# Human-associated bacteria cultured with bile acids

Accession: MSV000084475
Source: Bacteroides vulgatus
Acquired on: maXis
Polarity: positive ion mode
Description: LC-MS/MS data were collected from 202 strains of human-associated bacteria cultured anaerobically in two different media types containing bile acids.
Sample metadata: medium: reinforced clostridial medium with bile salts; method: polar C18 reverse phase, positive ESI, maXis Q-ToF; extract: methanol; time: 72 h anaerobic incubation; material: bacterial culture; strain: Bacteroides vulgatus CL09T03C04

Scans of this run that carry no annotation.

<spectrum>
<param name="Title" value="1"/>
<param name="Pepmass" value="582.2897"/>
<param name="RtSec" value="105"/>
<mz>84.0819 86.0611 127.0865 129.0643 129.1004 136.0777 155.0805 169.0972 187.1094 222.1332 226.1149 268.1281 280.0994 293.1151 299.1300 357.1735 358.1816 367.1505 407.0741 454.2277 455.2333 582.2872</mz>
<intensity>173 148 333 251 179 281 447 185 648 210 318 218 133 129 152 457 183 146 131 1000 636 229</intensity>
</spectrum>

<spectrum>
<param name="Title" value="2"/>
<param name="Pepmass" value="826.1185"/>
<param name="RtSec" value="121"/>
<mz>188.0714 189.0738 205.0976 622.0284 623.0310</mz>
<intensity>355 41 119 1000 160</intensity>
</spectrum>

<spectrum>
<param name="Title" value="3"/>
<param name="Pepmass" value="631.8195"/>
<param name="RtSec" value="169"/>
<mz>86.0968 183.1504 213.0879 230.1137 231.1167 233.1280 233.1651 245.1299 261.1240 261.1551 279.1330 337.2251 341.1500 343.1639 358.2127 365.2198 366.2198 371.1588 376.1880 399.2071 609.3423 615.2808</mz>
<intensity>46 85 95 1000 111 223 54 44 209 45 52 187 105 77 45 144 44 103 139 75 91 54</intensity>
</spectrum>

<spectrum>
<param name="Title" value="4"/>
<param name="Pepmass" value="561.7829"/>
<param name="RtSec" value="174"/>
<mz>86.0964 120.0791 136.0759 137.0812 171.1494 195.1128 211.1431 217.1339 218.1338 229.1612 230.1135 235.1451 245.1264 263.1388 360.1887 382.1912 382.7021 399.2023 430.7196 431.2194 502.2592 527.2982</mz>
<intensity>114 107 1000 43 55 36 42 559 52 36 159 570 130 230 83 45 39 46 282 174 61 55</intensity>
</spectrum>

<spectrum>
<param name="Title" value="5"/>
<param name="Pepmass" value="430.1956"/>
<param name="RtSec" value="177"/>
<mz>86.0944 120.0803 160.0923 169.1313 211.1496 233.1549 251.1200 302.1316 308.1133 310.1645 311.1533 316.1525 318.1844 330.1418 379.1000 380.6610 381.1646 381.6653 407.1986 408.1714 423.2010 430.1927</mz>
<intensity>193 160 97 151 120 92 95 122 141 399 137 99 141 146 163 1000 318 174 132 127 130 200</intensity>
</spectrum>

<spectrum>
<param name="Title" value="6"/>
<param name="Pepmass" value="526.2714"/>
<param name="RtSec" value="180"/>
<mz>120.0791 155.0807 182.1246 183.1495 198.1140 216.1235 217.1326 229.1541 230.1580 245.1277 286.1754 313.1537 315.1677 341.1468 343.1639 353.1505 371.1624 372.1578 379.1897 383.2262 389.1692 399.2048</mz>
<intensity>142 187 91 127 126 201 350 1000 207 247 113 245 88 200 203 164 355 133 135 184 163 167</intensity>
</spectrum>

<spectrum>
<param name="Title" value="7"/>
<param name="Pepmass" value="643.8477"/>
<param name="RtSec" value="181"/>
<mz>86.0977 101.0715 120.0824 199.1078 213.1252 227.1036 228.1068 229.1182 245.1176 247.1314 279.1713 307.1659 326.1733 342.1836 344.1820 345.1866 427.2676 455.2649 472.2926 555.3288 583.3252 584.3271</mz>
<intensity>139 79 78 260 84 491 76 129 94 91 128 156 74 319 1000 186 78 299 96 102 493 229</intensity>
</spectrum>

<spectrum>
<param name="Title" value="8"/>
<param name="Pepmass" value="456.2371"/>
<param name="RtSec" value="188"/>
<mz>86.0971 110.0735 132.0985 136.0758 169.1325 197.1303 218.1284 229.1544 235.1411 236.1461 237.0693 246.1337 251.0951 263.1374 310.2346 325.1731 414.1869 414.4183 439.2009 440.2010 449.2184 450.1849</mz>
<intensity>209 107 77 1000 83 135 92 119 331 199 84 83 75 75 102 96 75 75 99 75 78 93</intensity>
</spectrum>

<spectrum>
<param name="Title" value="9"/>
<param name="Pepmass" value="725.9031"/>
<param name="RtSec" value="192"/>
<mz>86.0975 110.0715 129.1015 136.0765 141.0629 212.1022 229.1598 242.1143 242.1536 245.1136 246.1137 296.1888 325.1650 358.2065 479.2906 583.3243 606.3578 607.3735 617.8174 624.3738 642.3458 682.4008</mz>
<intensity>301 82 100 150 79 73 86 75 83 1000 69 78 88 71 85 260 131 89 82 162 72 89</intensity>
</spectrum>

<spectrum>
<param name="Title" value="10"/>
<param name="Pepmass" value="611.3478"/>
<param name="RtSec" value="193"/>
<mz>86.0967 101.0728 120.0824 148.0645 169.1332 197.1281 209.0922 245.1141 246.1164 295.1914 296.1968 342.1810 356.1493 367.2745 395.2715 427.2692 455.2682 472.2885 493.3138 555.3255 583.3237 584.3270</mz>
<intensity>129 55 93 42 64 113 53 1000 100 96 182 132 60 49 51 83 103 52 47 64 178 108</intensity>
</spectrum>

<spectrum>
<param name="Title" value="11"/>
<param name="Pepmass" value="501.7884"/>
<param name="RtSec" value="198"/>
<mz>86.0979 120.0795 127.0867 136.0753 155.0802 185.1647 213.1613 217.1356 229.1555 233.1280 245.1292 246.1305 261.1281 302.1465 376.2210 380.2002 383.2263 384.2396 399.2107 428.6597 467.7015 499.2749</mz>
<intensity>516 340 182 469 317 579 283 216 1000 152 332 188 171 171 235 137 281 209 218 154 156 211</intensity>
</spectrum>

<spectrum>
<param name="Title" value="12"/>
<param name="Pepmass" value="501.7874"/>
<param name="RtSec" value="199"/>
<mz>86.0972 127.0863 136.0777 137.0777 155.0837 185.1659 213.1619 217.1360 229.1552 230.1602 233.1236 234.1347 240.1691 245.1291 261.1234 286.1714 302.1494 337.2392 371.2070 383.2312 384.2320 399.2118</mz>
<intensity>313 136 444 97 320 671 124 323 1000 129 97 96 133 254 269 173 94 80 93 514 169 139</intensity>
</spectrum>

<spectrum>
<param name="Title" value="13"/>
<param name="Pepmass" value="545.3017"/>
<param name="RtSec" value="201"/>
<mz>110.0702 120.0812 127.0898 155.0842 173.1309 201.1232 202.1259 206.1140 217.1335 229.1533 230.1594 233.1285 245.1321 263.1420 286.1794 300.1991 301.1895 326.1494 383.2255 399.2020 408.1906 530.2968</mz>
<intensity>187 168 204 206 573 874 139 119 252 1000 252 247 192 190 151 155 201 122 391 330 133 209</intensity>
</spectrum>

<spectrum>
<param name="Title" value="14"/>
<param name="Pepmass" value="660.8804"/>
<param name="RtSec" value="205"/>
<mz>86.0993 120.0819 169.1333 197.1284 199.1071 227.1046 228.1044 229.1197 247.1305 295.1891 296.1965 326.1729 342.1805 344.1814 345.1826 367.2725 395.2645 396.2687 455.2661 492.3152 583.3301 584.3242</mz>
<intensity>95 86 64 292 80 248 67 122 67 68 280 73 88 1000 166 67 251 82 247 143 249 101</intensity>
</spectrum>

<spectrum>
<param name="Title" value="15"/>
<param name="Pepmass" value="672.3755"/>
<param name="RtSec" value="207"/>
<mz>84.0835 104.0527 120.0809 159.1271 169.1361 171.0775 197.1295 208.1051 259.1117 276.1420 296.1982 341.1857 344.1899 475.4784 489.7390 502.3035 520.7538 537.3016 546.3311 576.3089 600.2896 655.8700</mz>
<intensity>268 145 343 145 268 142 469 137 231 142 1000 158 166 139 142 164 139 209 139 153 182 147</intensity>
</spectrum>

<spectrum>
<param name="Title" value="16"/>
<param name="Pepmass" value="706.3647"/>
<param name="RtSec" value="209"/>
<mz>86.0966 129.1022 156.0837 189.0903 200.1364 230.1121 252.1325 312.1644 337.2231 383.2383 385.2303 411.2234 465.2387 502.3070 518.2228 591.3280 594.3333 596.9901 644.0079 654.3375 680.2874 692.0283</mz>
<intensity>283 131 134 119 115 1000 112 103 281 115 95 446 107 100 90 84 226 84 482 85 97 94</intensity>
</spectrum>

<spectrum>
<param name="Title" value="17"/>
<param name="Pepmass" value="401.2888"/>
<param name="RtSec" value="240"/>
<mz>76.9323 84.0816 87.0543 98.9772 114.9639 122.0702 133.9690 134.9785 141.1050 193.0034 229.9217 243.0635 248.9151 248.9345 252.9267 276.9414 295.9766 326.7771 352.9522 354.9426 398.3412 401.2878</mz>
<intensity>101 101 103 116 126 90 151 101 158 85 88 80 111 88 121 106 88 88 113 85 188 1000</intensity>
</spectrum>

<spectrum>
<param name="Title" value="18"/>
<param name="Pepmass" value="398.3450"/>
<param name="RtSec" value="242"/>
<mz>126.1307 133.9686 136.0806 144.0766 150.9394 160.9207 196.0490 226.1329 244.0807 246.8904 260.3224 285.9502 289.8624 292.9421 297.2984 298.2459 311.9415 319.1806 331.9528 350.8698 396.8178 398.3405</mz>
<intensity>60 72 57 51 62 69 53 74 55 55 78 78 49 67 87 64 64 62 69 53 57 1000</intensity>
</spectrum>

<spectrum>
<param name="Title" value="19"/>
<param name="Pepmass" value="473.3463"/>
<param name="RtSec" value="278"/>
<mz>84.0816 128.9506 130.0650 148.9331 198.9619 229.1631 258.9221 259.8554 262.8452 282.8790 300.8564 302.0969 307.8899 321.9246 335.8246 345.1971 407.0171 430.8625 439.2371 473.3466</mz>
<intensity>138 124 72 110 91 91 88 96 107 96 85 132 96 127 77 94 94 63 63 1000</intensity>
</spectrum>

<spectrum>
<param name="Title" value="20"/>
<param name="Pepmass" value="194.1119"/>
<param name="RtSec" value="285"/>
<mz>83.9287 91.0562 95.0484 98.0606 98.9913 107.0489 108.0524 134.9432 135.0433 136.0463 140.9525 149.0780 155.0344</mz>
<intensity>67 69 64 171 55 761 62 56 1000 87 56 58 46</intensity>
</spectrum>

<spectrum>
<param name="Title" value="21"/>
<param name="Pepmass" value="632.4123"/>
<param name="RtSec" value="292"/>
<mz>337.2537 355.2634 356.2667 357.2697 373.2736 374.2778 410.2575 431.2764 447.2419 448.2455 465.2513 466.2594 483.2676</mz>
<intensity>39 1000 334 64 250 62 38 112 152 32 302 51 42</intensity>
</spectrum>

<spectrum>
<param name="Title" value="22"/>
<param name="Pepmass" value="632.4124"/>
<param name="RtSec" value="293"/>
<mz>337.2525 355.2635 356.2669 357.2681 373.2742 374.2759 431.2769 432.2801 447.2432 448.2457 465.2543 466.2574 483.2643</mz>
<intensity>32 1000 220 54 230 74 180 40 168 46 257 69 51</intensity>
</spectrum>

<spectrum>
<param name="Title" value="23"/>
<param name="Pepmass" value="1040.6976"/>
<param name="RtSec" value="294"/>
<mz>355.2653 356.2669 373.2727 374.2770 391.2910 614.4001 623.4014 623.9111 632.4123 632.9133 633.4174 633.9128 634.4133 799.5669 817.5810 818.5872 836.5516 837.0510 837.5611 855.5298 856.5328 857.5391</mz>
<intensity>270 62 614 135 83 74 118 73 1000 642 350 106 79 77 212 123 95 69 77 466 258 91</intensity>
</spectrum>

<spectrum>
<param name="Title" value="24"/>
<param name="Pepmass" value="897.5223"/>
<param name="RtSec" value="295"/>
<mz>80.9482 355.2625 431.2763 432.2777 453.2578 454.2601 489.2349 490.2358 491.2325 492.2307 633.8886 857.5537 861.5244 861.5623 862.5453</mz>
<intensity>78 40 123 35 161 76 1000 477 408 120 33 35 34 44 55</intensity>
</spectrum>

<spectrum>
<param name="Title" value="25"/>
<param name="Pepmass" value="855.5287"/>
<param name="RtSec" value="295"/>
<mz>88.0406 190.0441 283.1224 355.2653 373.2730 431.2855 447.2477 448.2529 453.2557 465.2505 466.2485 466.2796 467.2574 483.2589 484.2665 624.8661 634.3886 659.8761 806.4017 810.2988 824.4363 855.5266</mz>
<intensity>77 58 66 112 92 201 466 99 259 582 121 73 63 155 58 85 84 75 79 59 62 1000</intensity>
</spectrum>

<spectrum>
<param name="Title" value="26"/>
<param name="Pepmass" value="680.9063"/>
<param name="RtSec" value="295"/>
<mz>165.0511 245.1512 259.1702 269.1323 273.1168 337.2522 355.2661 356.2663 373.2752 419.2615 428.7634 438.2763 449.2901 465.2578 477.9987 606.3947 615.3829 633.3627 633.9174 651.3601 652.4133 652.8818</mz>
<intensity>72 130 79 70 76 156 1000 415 436 91 75 70 90 207 69 73 73 70 108 69 94 93</intensity>
</spectrum>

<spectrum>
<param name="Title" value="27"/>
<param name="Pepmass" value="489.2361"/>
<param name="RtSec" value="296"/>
<mz>80.9478 82.9456 133.1012 157.0990 227.1331 235.0954 310.8033 393.2053 411.2186 421.7614 429.2290 431.2768 432.2812 433.2360 447.2414 453.2578 454.2675 465.2509 466.2611 471.2675 483.2656 489.2397</mz>
<intensity>638 179 159 137 104 98 102 131 129 105 325 1000 148 115 564 808 157 638 105 137 222 225</intensity>
</spectrum>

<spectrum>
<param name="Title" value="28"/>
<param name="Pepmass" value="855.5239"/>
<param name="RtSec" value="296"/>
<mz>82.9439 86.0963 155.0831 183.0791 363.1888 431.2823 447.2427 453.2569 465.2485 465.2928 527.4641 532.6736 557.3197 651.1656 651.2037 652.8411 654.0836 675.7522 719.3749 834.3324 845.4225 855.5290</mz>
<intensity>51 56 51 51 56 86 483 127 679 72 59 75 68 59 54 68 53 59 51 60 72 1000</intensity>
</spectrum>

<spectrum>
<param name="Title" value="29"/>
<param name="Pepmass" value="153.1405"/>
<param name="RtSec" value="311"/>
<mz>80.0486 98.0589 98.0823 102.9484 111.0856 125.1046 136.9286 143.9223 151.1333 153.1391</mz>
<intensity>109 76 76 76 122 76 57 50 130 1000</intensity>
</spectrum>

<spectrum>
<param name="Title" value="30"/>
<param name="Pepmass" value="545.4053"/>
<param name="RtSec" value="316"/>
<mz>80.9473 82.9464 85.0321 125.0242 128.9549 215.0386 225.1341 233.0469 237.0144 279.1616 340.9857 352.1853 427.0430 429.9712 430.9393 452.0310 494.0048 503.1066 508.2118 511.3055 531.2495 545.4028</mz>
<intensity>80 70 89 83 163 89 66 103 62 68 56 72 83 81 64 78 64 74 83 60 56 1000</intensity>
</spectrum>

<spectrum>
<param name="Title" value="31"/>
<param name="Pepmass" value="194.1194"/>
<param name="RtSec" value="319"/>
<mz>107.0505 120.0817 135.0447 135.1299 136.9287 142.0630 153.8554 194.1220</mz>
<intensity>603 48 1000 34 36 46 37 269</intensity>
</spectrum>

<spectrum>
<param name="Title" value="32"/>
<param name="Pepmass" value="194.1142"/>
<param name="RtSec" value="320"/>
<mz>79.0525 91.0558 96.9431 107.0492 135.0439 136.0078 136.0468 148.1107 149.0449 150.1043 153.0038 153.1096 176.0687 181.0641</mz>
<intensity>67 113 51 698 1000 69 144 107 49 105 73 154 73 83</intensity>
</spectrum>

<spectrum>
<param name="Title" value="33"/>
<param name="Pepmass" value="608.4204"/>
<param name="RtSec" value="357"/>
<mz>135.1161 195.1353 243.2127 275.2032 339.2684 357.2785 358.2843 359.2873 403.2700 412.2773 413.2362 431.2480 432.2539 449.2578 450.2600 467.2726 468.2671 608.4133</mz>
<intensity>31 30 31 38 32 1000 282 38 88 37 32 161 58 207 76 165 36 33</intensity>
</spectrum>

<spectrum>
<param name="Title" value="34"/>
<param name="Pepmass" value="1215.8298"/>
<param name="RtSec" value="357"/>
<mz>431.2569 437.2645 823.5403 824.5425 825.5484 827.5360 829.5552 830.5568</mz>
<intensity>96 113 1000 586 161 31 188 40</intensity>
</spectrum>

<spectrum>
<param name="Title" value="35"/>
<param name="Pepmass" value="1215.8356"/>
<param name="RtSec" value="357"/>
<mz>431.2534 437.2635 823.5400 824.5432 825.5463 829.5567 830.5587</mz>
<intensity>46 148 1000 490 149 304 120</intensity>
</spectrum>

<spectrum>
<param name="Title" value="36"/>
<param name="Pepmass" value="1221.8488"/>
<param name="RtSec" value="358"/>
<mz>437.2649 438.2694 823.5430 824.5421 825.5474 826.5483 829.5581 830.5588 831.5647</mz>
<intensity>482 131 38 125 109 35 1000 443 152</intensity>
</spectrum>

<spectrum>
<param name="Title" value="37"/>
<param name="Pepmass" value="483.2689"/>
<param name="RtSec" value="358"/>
<mz>419.2608 437.2642 438.2649 439.2726</mz>
<intensity>34 1000 184 111</intensity>
</spectrum>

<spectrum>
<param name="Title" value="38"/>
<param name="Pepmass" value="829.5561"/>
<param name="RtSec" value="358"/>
<mz>415.2805 435.2452 437.1938 437.2646 438.1984 438.2675 439.2698 757.4797 829.5664</mz>
<intensity>72 79 296 1000 61 325 65 38 95</intensity>
</spectrum>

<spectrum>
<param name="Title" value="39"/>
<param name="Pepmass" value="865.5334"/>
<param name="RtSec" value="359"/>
<mz>80.9474 82.9444 181.1300 432.2539 437.2628 438.2621 449.2573 450.2636 451.2628 473.2403 474.2469 475.2388 476.2379 777.3455</mz>
<intensity>169 74 42 49 245 103 51 31 44 1000 244 239 36 36</intensity>
</spectrum>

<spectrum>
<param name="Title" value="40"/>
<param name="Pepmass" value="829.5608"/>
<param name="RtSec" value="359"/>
<mz>409.0009 416.9171 433.2917 437.1873 437.2645 438.2668 567.3370 757.5020</mz>
<intensity>30 32 95 122 1000 261 31 48</intensity>
</spectrum>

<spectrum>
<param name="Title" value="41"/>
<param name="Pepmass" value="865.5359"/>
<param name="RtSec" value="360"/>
<mz>80.9473 265.1505 323.1805 415.2855 416.2877 437.2647 438.2599 438.7142 450.2729 473.2421 474.2421 475.2389 476.2343 493.2951 603.1929 614.7817 618.1293 618.3116 743.0659 749.5828 822.4199 830.5651</mz>
<intensity>101 44 53 68 63 373 49 43 46 1000 368 387 50 37 48 35 53 53 38 50 37 67</intensity>
</spectrum>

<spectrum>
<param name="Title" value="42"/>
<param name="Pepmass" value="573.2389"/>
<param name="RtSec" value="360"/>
<mz>135.0307 156.9506 202.9861 235.1075 300.8563 350.1838 386.0367 435.2637 437.2635 438.2662 455.2709 471.2207 505.2443 505.2722 506.2595 521.1542 521.2927 531.1725 532.1705 535.2255 542.9393 559.2524</mz>
<intensity>83 64 64 64 70 72 73 75 1000 153 90 77 134 126 126 79 70 77 96 87 90 100</intensity>
</spectrum>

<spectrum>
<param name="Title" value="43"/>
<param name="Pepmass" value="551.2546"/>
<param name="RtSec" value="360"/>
<mz>130.0846 140.0694 158.9650 162.9068 189.1642 322.2440 339.2624 364.9816 396.2346 403.1635 410.1961 413.2395 415.2837 433.2911 437.2224 437.2638 438.2659 484.0889 490.1987 495.2219 505.2509 506.2473</mz>
<intensity>71 160 198 149 74 64 65 71 60 67 60 163 178 64 87 1000 528 85 80 85 263 140</intensity>
</spectrum>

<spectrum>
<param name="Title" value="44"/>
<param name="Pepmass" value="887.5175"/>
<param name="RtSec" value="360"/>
<mz>106.9718 158.9620 265.1689 338.0882 437.2609 438.2666 473.2430 479.2820 494.9638 495.2331 496.2267 497.2178 498.2235 501.2910 510.2990 517.2626 607.1086 768.0448 824.5701 845.5151 846.5224 851.5465</mz>
<intensity>150 108 100 127 596 259 169 95 106 1000 201 285 108 158 95 108 113 116 106 148 190 150</intensity>
</spectrum>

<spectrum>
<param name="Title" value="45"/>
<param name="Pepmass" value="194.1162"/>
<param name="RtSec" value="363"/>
<mz>93.0688 98.0583 105.0420 107.0486 108.0563 135.0442 136.0468 136.1159 139.1092 146.0962 147.0816 149.1097 160.0813 175.9135 191.1382 194.1157</mz>
<intensity>49 47 51 572 92 1000 107 56 47 56 58 51 67 37 53 78</intensity>
</spectrum>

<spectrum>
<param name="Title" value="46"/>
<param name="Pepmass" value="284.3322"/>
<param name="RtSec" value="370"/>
<mz>80.9476 119.0856 121.0166 126.9715 207.1418 225.0748 273.1669</mz>
<intensity>491 849 1000 736 773 491 641</intensity>
</spectrum>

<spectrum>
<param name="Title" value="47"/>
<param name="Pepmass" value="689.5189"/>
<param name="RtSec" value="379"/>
<mz>128.9525 144.0766 198.9735 209.0890 216.9358 230.9871 288.1593 345.2061 348.1396 350.1164 356.8426 360.3300 374.9060 407.1873 426.7541 440.8157 487.8874 513.2198 531.7963 665.4619 672.9274 689.5130</mz>
<intensity>256 105 82 82 173 80 91 89 84 89 84 96 105 107 94 98 110 91 128 82 112 1000</intensity>
</spectrum>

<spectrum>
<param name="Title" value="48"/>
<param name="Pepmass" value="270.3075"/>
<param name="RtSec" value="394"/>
<mz>110.0715 121.1001 181.1015 184.2060 186.2209 188.0842 196.0183 200.1056 211.1109 215.1306 239.7820 254.2480 268.2063</mz>
<intensity>160 246 180 328 1000 152 90 262 135 148 107 299 152</intensity>
</spectrum>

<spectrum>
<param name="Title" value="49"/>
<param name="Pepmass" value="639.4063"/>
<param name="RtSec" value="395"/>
<mz>92.9828 158.9641 184.8931 200.9525 219.0601 226.8747 227.8779 232.9073 292.1989 301.1376 303.1500 310.9137 318.9574 320.8689 371.1739 412.9966 437.2007 451.9334 479.2244 636.4298 637.0657 639.4024</mz>
<intensity>102 129 94 189 92 107 102 109 82 104 89 102 94 84 134 94 87 131 89 129 99 1000</intensity>
</spectrum>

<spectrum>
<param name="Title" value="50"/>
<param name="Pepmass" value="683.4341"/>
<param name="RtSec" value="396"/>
<mz>80.9488 82.9434 140.0775 191.1121 238.9314 240.0695 242.8502 253.0922 255.1144 266.9244 283.2604 324.8064 339.2884 341.2007 343.0303 343.2206 345.2323 475.2602 504.0203 608.8012 680.4023 683.4329</mz>
<intensity>41 37 36 41 38 33 40 40 43 35 40 36 58 45 40 37 49 39 44 48 49 1000</intensity>
</spectrum>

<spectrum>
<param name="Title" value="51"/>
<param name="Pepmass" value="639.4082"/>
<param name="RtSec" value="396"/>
<mz>139.0692 200.9521 207.1716 216.9205 226.9453 228.8724 259.1350 274.1364 298.0904 302.1323 303.1245 326.1852 346.2481 352.8911 366.9176 390.8029 473.2797 509.8656 586.8083 608.3607 637.0582 639.4110</mz>
<intensity>56 102 50 60 87 124 79 76 67 75 81 61 70 52 56 66 66 56 58 55 73 1000</intensity>
</spectrum>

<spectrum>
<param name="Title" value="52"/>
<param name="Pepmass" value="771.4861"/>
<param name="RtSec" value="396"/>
<mz>159.1131 164.9246 172.0330 226.9512 232.9086 256.9659 262.8993 326.9242 336.9266 357.2768 384.9204 394.8730 410.8717 430.9068 431.2207 437.2007 456.8307 479.1945 504.8583 713.2654 767.5334 771.4877</mz>
<intensity>105 113 83 839 77 81 96 79 90 129 79 77 99 99 105 105 77 86 122 79 79 1000</intensity>
</spectrum>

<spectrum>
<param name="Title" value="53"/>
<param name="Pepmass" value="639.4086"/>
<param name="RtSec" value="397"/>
<mz>90.9760 106.9711 158.9662 200.9519 252.8759 267.9430 300.0645 301.1801 303.8633 309.3093 316.9524 345.2482 346.7905 374.9038 412.8782 437.2010 464.8374 574.9937 609.1046 637.4305 637.5228 639.4066</mz>
<intensity>99 36 50 98 57 36 30 40 43 48 43 43 41 51 62 49 34 35 37 42 35 1000</intensity>
</spectrum>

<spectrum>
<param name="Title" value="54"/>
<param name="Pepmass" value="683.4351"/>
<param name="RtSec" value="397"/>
<mz>90.9771 185.8883 200.9498 216.9232 226.9536 229.1470 240.0954 247.1431 248.9742 285.0082 336.9174 356.0666 359.0275 360.8457 362.8463 379.1861 412.8490 530.1914 532.7185 536.4177 569.4290 683.4378</mz>
<intensity>59 91 78 81 79 62 75 61 55 61 88 58 62 52 76 75 53 70 55 55 58 1000</intensity>
</spectrum>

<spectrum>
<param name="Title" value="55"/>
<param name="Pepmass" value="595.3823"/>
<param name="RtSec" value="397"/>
<mz>120.9865 122.0355 174.9562 184.8899 216.9421 220.1326 231.1622 252.8766 258.9122 297.2686 310.8334 311.2899 321.8622 333.8765 388.8494 391.9723 393.8914 403.2083 437.2231 479.2157 505.9685 595.3837</mz>
<intensity>39 58 46 172 54 41 47 132 42 42 42 42 41 52 51 38 39 48 37 45 47 1000</intensity>
</spectrum>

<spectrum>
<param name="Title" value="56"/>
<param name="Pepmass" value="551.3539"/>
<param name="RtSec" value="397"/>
<mz>90.9806 131.0696 158.9724 200.1885 210.0833 210.9577 216.9259 237.1157 276.1208 332.1240 339.1706 345.2381 346.7795 371.1588 415.3221 437.2551 473.1307 548.2296 548.4016 548.4988 549.3188 551.3553</mz>
<intensity>91 56 60 59 34 40 48 57 28 31 34 122 29 37 41 71 53 46 29 29 50 1000</intensity>
</spectrum>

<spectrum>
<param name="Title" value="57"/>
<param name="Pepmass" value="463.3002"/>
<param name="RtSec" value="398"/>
<mz>103.0081 122.0674 127.0343 128.9516 163.9069 184.8866 200.9543 228.9983 284.8047 287.0078 337.1608 346.7913 395.2207 419.2243 463.3010</mz>
<intensity>76 81 63 68 63 150 39 79 85 43 76 87 37 67 1000</intensity>
</spectrum>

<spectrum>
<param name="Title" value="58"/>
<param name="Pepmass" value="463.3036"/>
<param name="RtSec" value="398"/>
<mz>90.9781 122.9830 128.9585 133.1019 135.0002 155.0707 182.9802 189.0803 200.9525 223.0679 255.2371 259.0853 284.8241 326.9850 337.1609 345.2342 346.7935 377.1886 428.3095 461.3664 461.7298 463.3009</mz>
<intensity>191 111 163 133 131 85 113 98 90 78 128 65 123 75 123 65 101 113 118 75 88 1000</intensity>
</spectrum>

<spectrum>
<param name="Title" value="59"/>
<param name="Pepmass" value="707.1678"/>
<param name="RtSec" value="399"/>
<mz>84.0643 119.0089 159.9705 175.9581 184.8879 200.9563 211.1645 226.9514 230.9651 296.8608 300.8063 302.8982 346.8010 368.8994 397.2014 411.0733 454.7697 524.1827 542.1184 606.2950 644.2080 707.1680</mz>
<intensity>67 100 81 77 92 67 75 238 69 98 71 67 67 137 67 79 75 83 98 79 67 1000</intensity>
</spectrum>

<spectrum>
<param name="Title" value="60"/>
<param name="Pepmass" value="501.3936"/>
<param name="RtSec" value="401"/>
<mz>90.9757 97.0987 158.9645 164.9223 184.8895 185.8838 196.1947 200.8673 226.9527 252.8772 262.8672 275.1031 279.1163 322.8829 372.1294 373.2213 437.2856 438.2089 498.4991</mz>
<intensity>1000 118 357 67 530 100 121 85 208 270 123 51 80 116 75 59 103 59 57</intensity>
</spectrum>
